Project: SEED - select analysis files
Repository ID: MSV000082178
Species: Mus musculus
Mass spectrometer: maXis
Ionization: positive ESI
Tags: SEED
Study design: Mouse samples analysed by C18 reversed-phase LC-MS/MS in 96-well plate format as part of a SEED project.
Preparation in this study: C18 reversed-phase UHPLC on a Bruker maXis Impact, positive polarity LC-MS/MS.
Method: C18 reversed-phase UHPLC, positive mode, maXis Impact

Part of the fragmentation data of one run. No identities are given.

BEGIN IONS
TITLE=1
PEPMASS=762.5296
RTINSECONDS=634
99.083 5
115.082 4
157.126 18
158.131 3
206.145 3
215.170 3
216.926 3
226.956 11
353.241 3
371.247 2
739.522 2
744.510 3
760.566 2
762.529 100
END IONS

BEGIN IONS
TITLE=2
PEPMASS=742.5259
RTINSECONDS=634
81.034 14
87.046 100
115.076 14
117.095 17
145.091 21
175.139 30
200.127 28
203.134 33
216.928 20
226.955 14
233.183 17
417.258 18
533.337 16
729.182 29
END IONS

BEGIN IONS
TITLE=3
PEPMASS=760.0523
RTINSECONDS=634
99.082 12
115.079 12
157.127 67
158.129 13
206.146 16
215.170 13
216.929 17
226.959 40
273.211 10
352.907 9
756.511 69
757.010 100
757.518 57
758.015 15
END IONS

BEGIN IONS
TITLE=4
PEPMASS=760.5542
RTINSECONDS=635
99.083 19
117.094 12
157.128 100
158.966 15
215.169 22
218.924 17
226.959 33
371.246 12
739.527 30
756.506 12
757.011 86
757.516 51
758.020 38
760.557 13
END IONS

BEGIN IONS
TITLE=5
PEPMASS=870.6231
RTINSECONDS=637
87.046 100
117.094 13
145.090 17
175.135 8
200.126 23
203.133 45
226.958 17
229.148 11
233.180 13
261.177 21
309.287 9
319.220 10
417.260 11
870.623 33
END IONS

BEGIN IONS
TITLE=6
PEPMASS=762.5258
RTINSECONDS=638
90.978 4
117.096 4
157.127 18
158.968 7
177.126 5
216.926 12
218.925 3
226.955 12
313.210 3
727.489 6
744.172 3
744.496 4
744.845 5
762.528 100
END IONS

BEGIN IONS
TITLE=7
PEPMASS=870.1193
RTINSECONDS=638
87.046 100
117.094 15
145.089 15
175.135 5
200.127 18
203.133 41
226.957 14
229.150 7
261.177 18
309.284 5
319.218 6
359.211 6
417.260 7
870.115 18
END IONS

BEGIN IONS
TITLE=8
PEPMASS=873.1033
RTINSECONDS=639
81.033 3
87.046 25
145.090 4
200.125 5
203.133 10
226.958 3
229.152 3
261.178 4
341.199 2
417.257 3
870.115 2
870.620 5
871.112 4
873.098 100
END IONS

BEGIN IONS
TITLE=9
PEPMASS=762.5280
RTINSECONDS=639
99.081 8
115.079 4
157.128 26
158.967 8
216.927 11
226.957 17
352.809 5
362.931 4
744.176 4
744.838 6
762.529 100
END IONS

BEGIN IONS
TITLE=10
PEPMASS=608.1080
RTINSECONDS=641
117.091 58
175.137 44
186.126 48
215.151 54
216.928 48
313.206 77
389.258 44
409.275 47
409.773 47
447.298 100
496.842 45
505.335 59
563.388 77
605.402 76
END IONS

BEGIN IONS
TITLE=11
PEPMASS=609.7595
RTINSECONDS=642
117.093 4
200.958 3
310.319 3
351.234 4
380.256 3
389.259 5
409.273 4
438.292 4
447.305 5
467.324 4
487.343 3
505.345 7
563.382 3
609.760 100
END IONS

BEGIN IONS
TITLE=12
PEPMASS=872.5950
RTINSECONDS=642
81.033 2
87.046 21
145.090 3
200.126 6
203.132 8
216.927 3
226.956 6
229.147 4
261.178 4
309.287 5
515.322 3
870.124 4
870.629 8
872.596 100
END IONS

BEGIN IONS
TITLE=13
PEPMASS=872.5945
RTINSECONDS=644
87.046 22
99.084 3
145.089 3
200.126 9
203.133 5
226.955 9
229.147 3
261.175 5
399.240 3
430.927 3
475.293 3
870.120 6
870.626 8
872.594 100
END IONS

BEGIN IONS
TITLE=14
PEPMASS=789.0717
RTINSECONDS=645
87.045 9
99.082 18
157.127 46
158.966 8
177.127 8
226.955 29
756.503 9
757.011 15
785.530 95
786.030 100
786.523 34
787.040 25
787.534 11
789.066 7
END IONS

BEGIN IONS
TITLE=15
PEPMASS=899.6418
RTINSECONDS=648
87.046 100
117.093 25
145.090 17
157.125 15
175.138 14
200.126 37
203.131 57
216.926 14
226.957 19
229.148 18
233.178 20
261.173 20
309.285 33
899.643 39
END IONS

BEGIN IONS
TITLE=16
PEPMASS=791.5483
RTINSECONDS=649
99.082 6
101.097 3
157.127 19
158.975 4
215.172 5
216.929 8
226.956 14
295.201 3
352.904 4
756.506 5
789.086 4
791.552 100
END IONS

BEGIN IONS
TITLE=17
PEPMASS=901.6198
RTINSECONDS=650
87.046 23
99.083 2
117.093 4
145.089 5
200.127 6
203.132 8
226.956 5
229.148 3
261.177 3
319.219 2
899.136 5
899.644 10
899.970 4
901.617 100
END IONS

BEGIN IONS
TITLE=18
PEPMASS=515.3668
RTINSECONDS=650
90.979 6
107.970 8
158.968 10
411.284 5
515.363 100
END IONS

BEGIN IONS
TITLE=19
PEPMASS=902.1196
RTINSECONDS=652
81.034 3
87.046 18
145.089 3
200.126 5
203.133 10
226.957 4
229.148 6
261.174 4
417.256 3
899.136 6
899.645 12
900.141 4
900.310 4
902.118 100
END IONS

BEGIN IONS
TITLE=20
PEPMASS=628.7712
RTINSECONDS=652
90.980 5
158.968 15
218.924 7
226.956 13
313.204 4
409.274 5
438.294 4
447.302 6
505.345 8
621.429 4
625.428 4
625.475 4
625.916 5
628.773 100
END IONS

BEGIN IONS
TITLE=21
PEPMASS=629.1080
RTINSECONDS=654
158.970 8
218.923 6
226.954 6
380.255 5
389.253 5
409.272 5
438.300 5
447.296 9
467.816 3
505.346 5
525.870 3
554.385 4
621.424 7
629.105 100
END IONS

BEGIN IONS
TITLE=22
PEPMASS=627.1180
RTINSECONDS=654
90.977 49
117.092 44
158.967 83
216.929 68
218.924 36
226.960 100
380.256 55
409.274 41
447.298 48
467.319 45
505.338 51
563.389 48
621.425 42
622.428 30
END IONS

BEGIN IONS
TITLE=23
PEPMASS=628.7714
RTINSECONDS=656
117.093 4
175.134 4
218.926 4
226.957 5
380.254 3
389.254 6
409.276 4
447.303 8
448.303 3
467.320 5
505.347 7
563.388 6
621.432 5
628.771 100
END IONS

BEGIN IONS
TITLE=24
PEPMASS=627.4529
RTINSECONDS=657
158.965 68
175.138 30
216.926 50
226.955 100
331.218 28
389.259 47
409.275 40
438.298 26
447.304 61
467.319 40
505.350 36
506.341 26
563.389 53
621.429 44
END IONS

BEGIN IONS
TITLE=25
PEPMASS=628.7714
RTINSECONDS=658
90.977 3
117.093 4
158.966 4
226.956 5
331.216 3
380.256 4
389.258 5
409.276 6
438.292 4
447.301 7
505.347 6
563.387 5
621.429 5
628.773 100
END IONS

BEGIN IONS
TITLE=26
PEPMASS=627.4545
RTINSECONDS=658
90.978 30
117.092 30
158.968 62
216.927 44
226.955 100
389.255 30
409.274 39
438.296 33
447.299 60
496.336 26
505.343 50
563.383 56
621.429 58
622.425 25
END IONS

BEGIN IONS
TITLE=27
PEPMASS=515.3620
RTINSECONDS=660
90.979 6
107.970 5
158.967 12
175.040 7
184.891 6
226.954 10
469.320 6
515.364 100
END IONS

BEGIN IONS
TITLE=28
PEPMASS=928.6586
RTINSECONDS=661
87.046 100
117.093 38
145.088 16
157.125 16
175.138 32
200.124 20
203.131 43
226.956 31
233.181 14
261.176 16
389.256 14
621.424 17
679.479 16
928.654 23
END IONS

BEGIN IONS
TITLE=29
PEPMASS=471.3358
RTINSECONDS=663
80.949 5
132.988 4
471.337 100
END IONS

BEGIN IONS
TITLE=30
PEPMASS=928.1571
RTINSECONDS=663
87.045 100
99.080 13
115.079 16
117.094 18
145.090 14
175.135 18
200.125 30
203.133 50
216.929 16
226.956 21
233.180 16
261.172 22
309.282 15
928.143 20
END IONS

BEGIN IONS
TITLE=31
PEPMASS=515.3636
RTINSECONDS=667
90.978 9
107.969 6
142.942 4
158.968 19
226.953 10
513.350 5
515.363 100
END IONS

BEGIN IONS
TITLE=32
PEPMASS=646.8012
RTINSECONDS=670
90.978 58
117.094 97
164.923 52
313.209 61
380.251 55
389.258 76
409.277 82
438.294 90
447.301 86
467.314 53
496.345 58
505.338 73
563.387 100
621.428 64
END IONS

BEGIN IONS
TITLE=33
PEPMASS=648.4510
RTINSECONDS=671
117.093 5
226.957 6
380.257 6
389.260 6
409.274 7
438.292 6
447.299 9
467.318 5
505.341 6
563.384 4
621.422 5
646.438 7
646.936 7
648.453 100
END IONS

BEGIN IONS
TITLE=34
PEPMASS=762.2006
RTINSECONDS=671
81.033 18
87.044 100
117.093 24
145.089 35
158.968 40
200.125 25
203.133 36
216.927 47
226.954 76
229.144 26
233.184 19
352.901 48
591.373 18
748.516 19
END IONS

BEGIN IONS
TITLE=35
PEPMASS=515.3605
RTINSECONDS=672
90.980 5
158.967 7
175.040 6
226.954 10
243.948 5
515.362 100
END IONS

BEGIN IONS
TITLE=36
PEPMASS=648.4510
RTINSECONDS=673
87.045 3
157.108 4
186.129 3
389.256 6
409.274 6
447.300 7
467.318 5
496.339 4
505.340 7
563.388 5
621.427 4
646.442 4
646.935 4
648.452 100
END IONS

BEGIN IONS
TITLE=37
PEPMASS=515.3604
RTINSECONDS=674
158.966 11
175.033 5
184.896 4
226.953 7
243.944 4
469.314 7
513.360 6
515.363 100
END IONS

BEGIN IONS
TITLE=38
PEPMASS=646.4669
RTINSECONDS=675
117.093 68
157.106 44
157.126 35
164.926 37
389.262 79
409.274 91
438.295 77
447.301 100
467.312 55
467.826 36
496.339 46
505.341 84
563.388 53
621.426 74
END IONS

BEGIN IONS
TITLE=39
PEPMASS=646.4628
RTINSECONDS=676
117.094 48
313.201 32
351.233 37
380.249 41
389.258 71
409.273 64
409.777 42
438.297 67
447.299 100
467.315 60
496.336 34
505.342 44
563.381 67
621.432 65
END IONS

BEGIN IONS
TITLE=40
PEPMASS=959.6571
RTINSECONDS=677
87.046 30
145.088 8
157.110 5
175.135 5
186.127 5
200.123 14
203.131 20
226.955 10
229.148 6
261.174 9
309.283 14
957.199 6
957.685 9
959.656 100
END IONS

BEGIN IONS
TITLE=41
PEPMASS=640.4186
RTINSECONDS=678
87.046 10
117.092 11
175.134 10
226.955 10
233.174 7
298.979 7
389.252 11
409.275 6
438.291 8
467.315 8
563.395 6
621.420 9
638.094 7
640.418 100
END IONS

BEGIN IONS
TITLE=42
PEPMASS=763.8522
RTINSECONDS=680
87.046 30
90.978 7
145.090 8
158.963 8
203.131 11
216.925 15
226.954 42
229.145 6
261.169 7
352.901 10
362.928 6
707.463 6
744.513 7
763.854 100
END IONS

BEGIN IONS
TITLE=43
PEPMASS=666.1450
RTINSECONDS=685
87.045 56
90.978 33
117.094 23
158.967 63
175.135 28
226.956 100
313.207 14
380.250 15
409.272 16
438.291 15
447.297 16
505.341 13
563.388 15
621.431 14
END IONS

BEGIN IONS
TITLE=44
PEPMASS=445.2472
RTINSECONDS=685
90.977 12
107.969 6
158.966 9
226.953 6
341.200 6
399.242 26
400.253 6
443.305 13
443.339 19
445.247 100
END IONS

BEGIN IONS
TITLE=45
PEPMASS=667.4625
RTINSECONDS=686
87.046 9
117.093 6
158.967 11
186.126 3
226.956 21
371.248 4
380.253 4
409.275 4
438.297 5
447.295 6
467.316 3
505.342 4
648.122 4
667.462 100
END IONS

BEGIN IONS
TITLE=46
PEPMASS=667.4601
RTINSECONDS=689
87.045 5
117.093 3
158.967 5
226.956 10
380.253 5
389.256 5
409.269 4
438.294 6
447.298 8
496.336 4
505.343 5
563.384 4
621.427 5
667.460 100
END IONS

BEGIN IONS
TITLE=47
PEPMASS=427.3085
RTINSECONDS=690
90.978 46
158.966 54
184.893 5
226.954 25
425.292 6
427.307 100
END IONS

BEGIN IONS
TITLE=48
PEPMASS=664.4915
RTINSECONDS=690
87.045 48
117.091 35
158.967 49
226.954 100
380.249 43
389.256 33
409.273 46
409.775 31
438.295 49
447.294 52
467.317 34
505.336 51
563.384 45
621.425 45
END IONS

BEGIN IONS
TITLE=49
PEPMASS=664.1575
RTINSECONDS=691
87.045 75
117.094 59
158.966 53
226.955 100
380.247 49
389.258 74
409.271 55
409.773 37
438.293 65
447.299 74
467.318 54
505.340 53
563.382 52
621.420 42
END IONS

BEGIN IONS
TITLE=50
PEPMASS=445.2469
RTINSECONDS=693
90.980 12
107.967 7
158.964 13
175.039 8
341.192 6
399.242 38
400.239 10
443.305 20
443.335 22
445.246 100
END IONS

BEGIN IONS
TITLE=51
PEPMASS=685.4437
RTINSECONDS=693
87.045 3
90.980 3
158.967 5
216.923 4
226.954 9
667.113 4
667.463 15
667.794 9
668.145 5
682.115 3
683.453 4
685.444 100
END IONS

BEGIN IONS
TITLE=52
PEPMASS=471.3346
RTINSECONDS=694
469.367 6
471.333 100
END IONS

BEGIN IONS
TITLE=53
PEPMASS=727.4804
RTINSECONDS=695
226.954 7
685.443 100
686.445 39
687.450 13
724.824 9
725.159 9
725.491 6
725.826 3
727.481 30
END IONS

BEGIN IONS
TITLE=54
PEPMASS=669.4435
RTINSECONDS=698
158.965 3
226.955 5
666.782 6
667.113 6
667.463 89
667.798 100
669.435 8
END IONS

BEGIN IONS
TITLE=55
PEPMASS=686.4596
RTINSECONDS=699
87.045 8
158.970 5
200.123 4
203.131 6
216.929 5
226.951 7
667.464 23
667.797 25
668.130 12
668.466 7
683.459 10
683.955 6
684.450 5
686.461 100
END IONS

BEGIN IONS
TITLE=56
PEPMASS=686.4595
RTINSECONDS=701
87.046 14
158.966 4
203.132 5
226.956 6
229.149 4
261.177 3
467.321 5
667.464 11
667.797 14
668.137 5
668.468 4
670.794 5
683.452 4
686.460 100
END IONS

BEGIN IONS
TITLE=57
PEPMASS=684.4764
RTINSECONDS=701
87.046 100
117.094 31
158.967 36
175.135 41
203.131 33
216.924 24
226.956 54
409.268 27
417.251 31
438.292 25
525.356 30
533.334 21
667.461 24
680.476 22
END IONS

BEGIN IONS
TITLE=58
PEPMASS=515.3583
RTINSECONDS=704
90.977 7
107.969 8
158.967 13
174.939 6
175.034 5
176.070 4
226.956 7
469.319 4
513.395 5
515.362 100
END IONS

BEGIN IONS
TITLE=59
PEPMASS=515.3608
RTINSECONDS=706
90.977 4
158.965 13
176.067 5
226.953 7
469.317 7
513.340 4
515.358 100
END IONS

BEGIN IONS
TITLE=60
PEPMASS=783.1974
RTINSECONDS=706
81.033 6
87.046 23
145.088 5
200.127 11
203.129 8
226.953 20
243.944 5
258.169 7
261.169 5
417.258 7
475.289 5
767.869 5
779.518 5
783.197 100
END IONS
